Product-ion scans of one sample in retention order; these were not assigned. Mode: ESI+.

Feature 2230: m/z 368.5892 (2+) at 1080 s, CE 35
216.9307:52|242.3251:105|282.0148:56|283.0330:72|297.3038:56|312.0742:84|323.0645:113|324.9304:79|325.8686:96|327.2882:999|328.1550:78|339.2839:108|344.7944:120|345.5891:53|349.0438:104|350.3876:706|351.1356:65|353.0688:201

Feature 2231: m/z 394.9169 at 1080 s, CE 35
177.1945:85|245.0918:104|279.0160:76|311.0219:82|315.1431:80|330.7514:86|339.2029:79|349.0395:215|350.2093:96|351.6854:102|353.9195:744|359.2020:159|363.4191:92|366.0927:51|371.2917:226|372.7945:54|374.4279:269|377.0952:999

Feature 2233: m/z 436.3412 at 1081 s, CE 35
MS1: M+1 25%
148.9534:66|391.0103:999|417.9066:60|419.2241:46

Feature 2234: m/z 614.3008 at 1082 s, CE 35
192.2074:57|199.0542:136|281.2473:563|504.4744:221|525.6844:82|567.6323:342|572.4815:999|573.1180:93|595.2779:384|595.9008:536|596.6435:57|597.7615:185

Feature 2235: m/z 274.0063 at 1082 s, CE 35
146.9994:42|149.0672:48|161.1952:42|189.0827:64|191.1362:53|199.0829:154|200.1223:78|219.2301:42|220.8604:188|230.8080:41|233.0344:999|238.0133:41|245.1337:136|245.7521:78|251.0302:53|255.1907:355|256.0926:459|258.2075:53

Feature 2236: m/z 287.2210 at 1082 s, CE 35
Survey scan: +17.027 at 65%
105.0395:106|111.1007:146|115.1025:104|161.0422:425|163.0317:119|182.8647:129|187.0787:153|188.9131:100|199.0712:150|217.0437:117|223.0423:417|225.0725:563|227.0484:286|231.2483:373|246.0665:493|269.1199:999|269.9992:161|271.1410:473

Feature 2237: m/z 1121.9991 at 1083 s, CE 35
341.1126:41|454.9940:41|678.2120:71|766.0845:62|778.1898:231|790.3395:91|858.3500:53|878.2626:188|879.1111:54|890.2078:295|990.1095:999|991.2330:184

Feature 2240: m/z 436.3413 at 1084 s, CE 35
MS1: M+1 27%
149.0988:64|391.1892:999|395.0229:63|426.8888:45

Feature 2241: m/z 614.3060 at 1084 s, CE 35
290.9657:999|300.9920:566|347.0117:139|556.4222:273|565.9438:283|570.6487:126|572.8853:381|593.4361:602|596.0812:867|597.0745:180|601.6299:126

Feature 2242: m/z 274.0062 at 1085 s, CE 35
133.1318:73|143.1837:147|149.1072:117|174.0200:158|191.1152:115|193.0818:278|202.1214:59|203.9456:129|213.0690:51|214.2235:46|215.1089:82|227.0452:79|228.1925:363|232.9095:999|237.2715:107|255.7212:999

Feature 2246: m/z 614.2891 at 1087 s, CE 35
405.2408:222|521.9821:390|553.2623:999|559.5535:92|567.8647:593|572.7040:303|576.3684:220|577.7910:471|578.9483:509|581.8677:139|585.9608:533|591.8794:310|595.8411:703|596.6960:665|605.8881:617

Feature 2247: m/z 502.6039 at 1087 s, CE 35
353.9615:105|426.1942:141|427.1664:340|428.2401:203|437.7746:123|439.4694:124|449.0125:175|455.1284:133|456.0298:532|459.9587:425|461.8877:374|466.7249:610|474.8233:461|483.8777:999|485.0207:713|490.4649:779|493.4185:133

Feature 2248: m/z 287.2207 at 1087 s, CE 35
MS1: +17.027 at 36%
174.9441:104|177.1239:201|186.9706:188|188.9865:402|199.1224:254|200.0738:113|201.1938:104|222.9668:200|225.0306:699|227.1415:208|231.0766:223|245.8088:348|246.9139:104|259.3262:142|268.3142:890|269.1985:999|270.2117:272|271.1112:512

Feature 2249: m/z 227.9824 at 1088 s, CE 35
108.9773:47|186.9190:999|209.8210:107

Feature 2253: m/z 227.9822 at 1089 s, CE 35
186.8968:999|209.9884:96

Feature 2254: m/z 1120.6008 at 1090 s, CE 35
565.8225:547|745.5902:511|790.2227:999|857.9109:320

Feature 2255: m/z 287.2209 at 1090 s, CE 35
123.0665:80|125.0077:127|160.8898:144|177.2220:129|182.9281:98|187.1054:70|199.0986:74|222.7946:194|225.0164:426|229.0685:72|243.1007:149|245.9510:390|259.0507:138|263.9461:77|268.2507:165|269.2071:999|270.1913:304|271.0875:184

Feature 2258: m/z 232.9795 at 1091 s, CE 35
191.8823:999|209.8171:175|217.9065:139

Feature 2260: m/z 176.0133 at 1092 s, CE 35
120.0604:45|130.0211:123|131.1154:41|133.0615:122|134.1268:97|135.0047:524|137.0536:152|147.1225:53|147.9931:86|152.9532:125|157.9678:999

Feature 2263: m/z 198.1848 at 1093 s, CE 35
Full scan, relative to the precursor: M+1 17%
66.9870:194|69.0078:464|78.9852:233|81.0634:444|82.9748:999|86.0637:214|93.0923:392|94.9593:665|97.0457:944|100.0577:364|107.0123:696|110.9878:382|114.0085:301|121.0684:603|128.1219:413|142.0674:156|157.0397:275|180.0079:362

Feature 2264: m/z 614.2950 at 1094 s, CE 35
485.0514:136|511.4487:70|517.5979:247|558.0159:105|567.8799:553|572.8163:954|573.8553:296|586.1705:129|595.4809:999|596.3837:245

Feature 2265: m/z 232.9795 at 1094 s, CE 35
191.8296:999|209.8661:194|217.9288:123

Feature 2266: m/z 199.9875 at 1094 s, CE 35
158.9122:999|181.9181:80

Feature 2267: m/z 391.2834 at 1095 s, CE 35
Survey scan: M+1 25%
148.9936:999|150.0449:564|166.9707:313|168.0895:252|260.8717:175|279.7963:592|304.8075:66|320.0195:59|333.3388:85|346.0377:362|346.8478:72|349.2116:63|350.8038:265|363.6880:88|364.8949:261|370.1446:73|373.8971:385|375.0218:355

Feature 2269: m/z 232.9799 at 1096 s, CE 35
191.8873:999|194.9436:51|209.7941:173|217.9329:128

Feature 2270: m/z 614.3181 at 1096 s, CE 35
367.1852:448|493.0880:463|523.0264:63|525.6465:296|531.6744:428|552.5453:757|567.8915:999|571.8421:351|572.9378:417|577.8210:157|582.7396:308|594.0120:199|595.3986:80|596.1673:928|596.8281:470|606.1540:532

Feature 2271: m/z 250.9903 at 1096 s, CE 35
117.0408:229|135.1118:76|136.0808:168|137.0720:46|174.0663:93|174.9541:202|180.1477:75|209.0045:197|210.0094:394|222.2658:64|223.0189:61|227.8690:93|232.9867:999|235.1093:136

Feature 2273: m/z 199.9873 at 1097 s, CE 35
111.0574:41|158.8687:999|182.0556:109

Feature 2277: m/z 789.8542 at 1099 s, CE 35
714.9507:273|730.6915:140|753.6641:69|761.7167:218|771.3971:157|772.0469:999|774.4506:95

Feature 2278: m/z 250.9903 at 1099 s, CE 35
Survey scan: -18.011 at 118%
117.0495:71|136.0052:99|137.1389:88|175.0203:300|180.0434:119|190.7811:46|195.1992:89|205.0871:83|208.9142:320|209.8671:451|223.2521:49|232.9144:999|235.0189:90

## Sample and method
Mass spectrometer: LTQ-FT (Thermo Fisher Scientific)
Sample: blank injection
Dataset: LC-MS analysis of parsley
Repository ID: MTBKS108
